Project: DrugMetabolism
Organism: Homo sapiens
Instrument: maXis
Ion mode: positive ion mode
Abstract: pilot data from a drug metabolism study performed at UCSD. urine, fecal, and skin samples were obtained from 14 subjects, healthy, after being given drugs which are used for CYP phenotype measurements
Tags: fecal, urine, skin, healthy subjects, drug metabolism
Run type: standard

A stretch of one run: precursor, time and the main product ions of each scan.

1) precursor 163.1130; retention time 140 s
strong (>30%): 140.056 149.063 160.073
medium (5-30%): 137.055 145.074 151.059 120.019 143.892 107.010 95.006 139.822 109.017 139.077 127.091

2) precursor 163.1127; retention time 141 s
strong (>30%): 137.052 149.061 163.115 142.060 139.980 143.053 133.029 118.022 105.038
medium (5-30%): 158.067 116.006 135.054 101.980 105.027 128.049 145.093 107.047 151.062 129.054 102.011 120.073 108.992 160.025

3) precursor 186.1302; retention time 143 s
strong (>30%): 163.113 181.123
medium (5-30%): 186.131 145.100 181.950 164.116 127.087 165.118 79.018 107.048 174.973
weak (<5%): 148.084

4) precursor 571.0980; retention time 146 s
strong (>30%): 301.073
medium (5-30%): 293.014 302.076

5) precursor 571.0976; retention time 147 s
strong (>30%): 301.072
medium (5-30%): 293.014 302.076 303.076

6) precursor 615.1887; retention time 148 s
strong (>30%): 337.103
medium (5-30%): 338.107 301.075
weak (<5%): 340.081

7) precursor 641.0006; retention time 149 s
strong (>30%): 640.999 602.021 547.614 399.069
medium (5-30%): 155.100 434.061 537.210 551.460 365.138 424.009 425.475 603.053 523.000 560.790 393.861 572.894 221.063 501.983 294.953 308.946 342.040 529.047 252.928 301.104 476.851 577.063 133.087 479.078

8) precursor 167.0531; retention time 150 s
strong (>30%): 167.053
medium (5-30%): 149.042 102.967 84.955 162.006 105.031 154.049 165.021 156.061 164.060
weak (<5%): 136.998 150.044 151.041 165.065 161.010 124.081

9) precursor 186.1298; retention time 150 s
strong (>30%): 163.112 181.126
medium (5-30%): 186.132 145.101 127.090 164.115 182.128 181.951 146.111
weak (<5%): 167.027 145.184 79.016 129.967 183.124

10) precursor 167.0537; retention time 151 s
strong (>30%): 167.053 84.954
medium (5-30%): 149.043 162.001 150.067 121.099 136.089 143.991 151.093 163.021 107.083 102.963

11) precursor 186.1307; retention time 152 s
strong (>30%): 163.112 181.122
medium (5-30%): 145.098 186.128 93.031 127.091 75.019 182.131 107.050
weak (<5%): 163.933

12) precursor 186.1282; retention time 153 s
strong (>30%): 163.113 181.125
medium (5-30%): 145.100 186.128 127.090 75.019
weak (<5%): 107.050 163.940

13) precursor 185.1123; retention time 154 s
strong (>30%): 163.112 185.112 181.124
medium (5-30%): 145.103 127.088 93.032 164.114 146.099
weak (<5%): 167.102 181.931 89.035

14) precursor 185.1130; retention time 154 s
strong (>30%): 185.113
medium (5-30%): 163.113 181.124
weak (<5%): 145.102 127.090 107.047 164.114 121.067 75.020 93.032

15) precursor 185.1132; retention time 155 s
strong (>30%): 185.113
medium (5-30%): 163.113 181.125
weak (<5%): 127.091 145.100 164.116 93.031 183.138 75.019

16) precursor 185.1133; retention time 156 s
strong (>30%): 185.113
medium (5-30%): 163.113 181.122
weak (<5%): 145.100 127.092 121.064 77.000 163.143

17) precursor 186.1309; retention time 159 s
strong (>30%): 163.112 181.122
medium (5-30%): 145.103 164.112 186.129 127.093 107.046 75.021 161.099 163.942 182.124
weak (<5%): 128.093

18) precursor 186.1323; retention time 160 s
strong (>30%): 163.113 181.122
medium (5-30%): 186.128 127.092 75.020 145.103 164.109 85.062
weak (<5%): 113.028 181.012 79.012

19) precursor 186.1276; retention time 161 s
strong (>30%): 163.113 181.124
medium (5-30%): 186.129 145.101 127.091 164.115 93.031 182.127 75.022
weak (<5%): 107.050 181.950

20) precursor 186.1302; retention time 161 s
strong (>30%): 163.113 181.124
medium (5-30%): 186.130 145.101 182.127 164.116 127.091 75.020 93.032 128.094

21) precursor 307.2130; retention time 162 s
strong (>30%): 307.215 223.117 171.012
medium (5-30%): 137.008 152.999 201.015 155.012 305.167 239.109 200.097 260.145 170.797 224.114 305.234 197.118 271.081 95.050 194.938 218.000 283.006 205.109 206.016 113.054 225.117 219.077 148.952
weak (<5%): 139.027 208.091

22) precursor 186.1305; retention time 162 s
strong (>30%): 163.113 181.124
medium (5-30%): 186.128 145.101 127.090 164.115
weak (<5%): 93.033 107.049 121.066

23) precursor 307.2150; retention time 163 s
strong (>30%): 307.211 155.017 171.013
medium (5-30%): 223.116 239.114 224.119 153.001 284.130 292.182 239.902 289.206 151.085 239.138 261.111 304.164 157.013 215.102 297.137 139.020 173.065
weak (<5%): 225.111 234.046 137.003 245.059 279.033 138.006 228.097 240.143

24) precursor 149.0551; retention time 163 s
strong (>30%): 149.057
medium (5-30%): 105.028 98.034
weak (<5%): 130.002 106.033

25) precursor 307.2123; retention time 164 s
strong (>30%): 307.211 223.116
medium (5-30%): 171.014 239.112 153.000 155.018 137.003 221.100
weak (<5%): 121.012 262.039 305.209 181.006 286.078 286.021 180.992 200.102 153.070 141.052 241.890 253.158 261.098 263.010 272.958 111.051 218.881 263.087 169.029 283.026

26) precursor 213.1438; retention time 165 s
strong (>30%): 200.095 149.058 125.984 97.099 179.104 99.068 167.959
medium (5-30%): 113.012 171.008 195.104 180.996 147.041 150.990 181.039

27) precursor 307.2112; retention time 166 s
strong (>30%): 307.212 223.116 171.010 137.005
medium (5-30%): 239.117 153.003 172.012 237.071 224.116 221.095 155.007 165.091 173.017 181.012
weak (<5%): 258.919 236.163 125.090 285.023 291.219 201.991 220.824 287.227 205.103 253.909 245.070 139.022 225.115 283.134

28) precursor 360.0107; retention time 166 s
strong (>30%): 163.072
medium (5-30%): 164.080 117.054 358.007 348.004 263.139 303.036 309.941 317.395 197.079 309.092 344.126 207.050 239.135 306.190 341.109 194.938 323.228 343.118 301.074 288.074 314.952
weak (<5%): 239.033 296.984 310.892

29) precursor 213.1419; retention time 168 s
strong (>30%): 200.098 201.102
medium (5-30%): 152.030 91.047 146.039 183.098 197.120 162.007 195.099 180.016 206.883 105.034 167.118 179.086

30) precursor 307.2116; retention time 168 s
strong (>30%): 307.212 223.116
medium (5-30%): 171.014 155.017 239.115 137.008 153.001 153.998 240.114 172.017
weak (<5%): 255.091 225.120 137.091 155.049 265.045 224.112 241.110 121.004 289.202 233.154 285.166 156.031 305.148 238.911 265.083 290.210 179.063 107.081

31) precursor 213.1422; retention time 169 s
strong (>30%): 213.142
medium (5-30%): 200.097 131.022 205.935 150.081 121.034 201.100 202.095 197.008 129.042 114.952 106.030 157.122 161.008 160.992 191.098 111.029 149.939
weak (<5%): 189.028 145.040 195.128

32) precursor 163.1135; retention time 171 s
strong (>30%): 163.112 137.054 149.062 151.066 140.054
medium (5-30%): 105.029 145.102 160.068 109.016 127.093 83.081 119.040 98.007 128.054 139.053 161.065 128.104 142.052 79.022 138.063 97.986 146.053 118.021 89.057 84.954 95.011 141.063

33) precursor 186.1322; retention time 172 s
strong (>30%): 163.113 181.124
medium (5-30%): 186.129 145.101 127.089 75.021 164.111 181.949

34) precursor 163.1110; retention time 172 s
strong (>30%): 137.053 163.112 149.064 160.068 151.068 140.058
medium (5-30%): 145.104 107.065 130.976 79.013 130.915 105.028 127.099 141.054 143.066 146.101 149.017 93.030

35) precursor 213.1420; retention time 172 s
strong (>30%): 213.141
medium (5-30%): 201.096 145.041 158.050 84.954 179.099 105.026 132.961 128.059 209.002 197.150 200.100 121.027 75.017 128.029 129.933 165.048 150.060

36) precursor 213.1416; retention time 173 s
strong (>30%): 213.141
medium (5-30%): 195.130 200.099 145.040 149.059 129.043 158.053 125.985 201.101 200.041 125.005 202.101 173.008 186.975 203.094
weak (<5%): 169.120 89.055 179.089

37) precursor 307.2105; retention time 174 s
strong (>30%): 307.212 223.116 171.012
medium (5-30%): 239.111 155.015 152.999 224.121 173.008 240.117 121.009 137.007 139.020
weak (<5%): 167.989 154.002 156.059 205.102 189.068 117.084 127.070 289.157 97.094 126.093 269.197 300.364 220.082 246.064 261.054 305.171

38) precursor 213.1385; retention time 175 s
strong (>30%): 213.140
medium (5-30%): 200.096 201.083 134.975 195.126 161.023 153.091 203.038 105.026 179.100
weak (<5%): 198.121 129.044 136.072 196.134 203.092 148.974 187.090 167.046

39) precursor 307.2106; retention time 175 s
strong (>30%): 307.212 223.116
medium (5-30%): 171.012 239.110 224.118 137.005 153.000 155.017
weak (<5%): 138.006 121.011 225.121 237.084 241.119 265.077 258.048 121.100 289.120 197.065 257.046 101.056 276.164 292.217 164.057 246.139 267.072 231.934 279.104 154.996

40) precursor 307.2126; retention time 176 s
strong (>30%): 307.212 223.118 171.011
medium (5-30%): 239.111 137.008 152.999 155.017 224.118 121.013
weak (<5%): 181.009 240.115 221.103 154.998 154.000 305.191 285.829 172.007 225.120 138.007 84.040 95.011 124.107 208.055 267.054 283.017 145.101 156.060 247.005

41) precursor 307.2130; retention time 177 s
strong (>30%): 307.213
medium (5-30%): 223.117 239.112 171.013 153.002 121.010 137.004 172.014
weak (<5%): 305.195 224.119 289.204 221.103 240.121 155.016 305.153 173.001 161.070 236.819 200.098 205.109 241.078 156.019 263.043 240.977 118.995 189.019 225.095 138.003

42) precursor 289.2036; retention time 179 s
strong (>30%): 171.012 239.114 223.115
medium (5-30%): 137.004 153.000 155.018 172.012 138.002 173.011 121.012 224.125 189.026 241.122
weak (<5%): 118.992 205.107 225.114

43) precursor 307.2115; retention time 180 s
strong (>30%): 307.212 223.118
medium (5-30%): 171.011 239.114 224.120 153.002 137.005 121.011
weak (<5%): 155.020 240.115 172.013 221.105 305.197 289.206 238.102 243.098 225.109 290.203 227.132 285.069 138.002 241.133 242.120 162.000 250.129 167.988 263.123

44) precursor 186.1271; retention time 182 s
strong (>30%): 163.113 181.124
medium (5-30%): 145.100 186.129 127.091 75.020 164.113
weak (<5%): 182.125

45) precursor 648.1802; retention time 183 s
strong (>30%): 337.105 333.062
medium (5-30%): 338.106 334.066 645.019 335.062
weak (<5%): 89.054

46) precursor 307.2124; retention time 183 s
strong (>30%): 307.212 223.117
medium (5-30%): 239.114 171.012 153.001 137.006 172.015 155.017
weak (<5%): 240.112 225.113 205.106 224.117 265.089 241.113 221.099 121.008 154.006 135.073

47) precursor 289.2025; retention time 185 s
strong (>30%): 171.012 223.118 155.018 239.112
medium (5-30%): 153.000 137.005 121.009 172.012 240.113 173.012 156.019 224.117
weak (<5%): 153.999 139.021 225.113

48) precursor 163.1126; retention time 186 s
strong (>30%): 163.114 149.063 137.052 151.063 145.098 127.088
medium (5-30%): 93.033 160.070 140.056 128.047 75.018 121.070 98.009 148.051 84.954 146.059 148.081 131.049 135.092 97.023 105.025 80.016 149.139 129.044 83.080 149.196 79.017 152.065

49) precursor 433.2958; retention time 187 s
strong (>30%): 433.297
medium (5-30%): 229.001 377.083 405.080 271.125 247.010 349.228 151.099 358.036 194.998 283.089 285.011 421.046 178.999 388.182 408.104 213.015 366.148 196.986 243.934 284.078 197.976 317.089 140.978 192.095 214.004 288.921 351.180

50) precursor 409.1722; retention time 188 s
strong (>30%): 283.091 265.079
medium (5-30%): 367.195 237.083 182.956 209.028 364.134 229.053 381.189 265.145 247.073 385.177 163.065 232.986 284.090 339.875 260.138 273.109 299.088 336.269 219.078 368.187 309.175 379.155 205.105 215.995 362.123 223.113

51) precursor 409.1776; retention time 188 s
strong (>30%): 283.092 265.077 284.093 367.198
medium (5-30%): 369.194 247.068 255.096 285.091 386.219 237.083 214.083 199.003 268.125 324.089 345.931 229.143 234.966 337.078 382.192 299.167 370.948 385.209 226.081 247.045 299.092 348.048 387.092 359.237
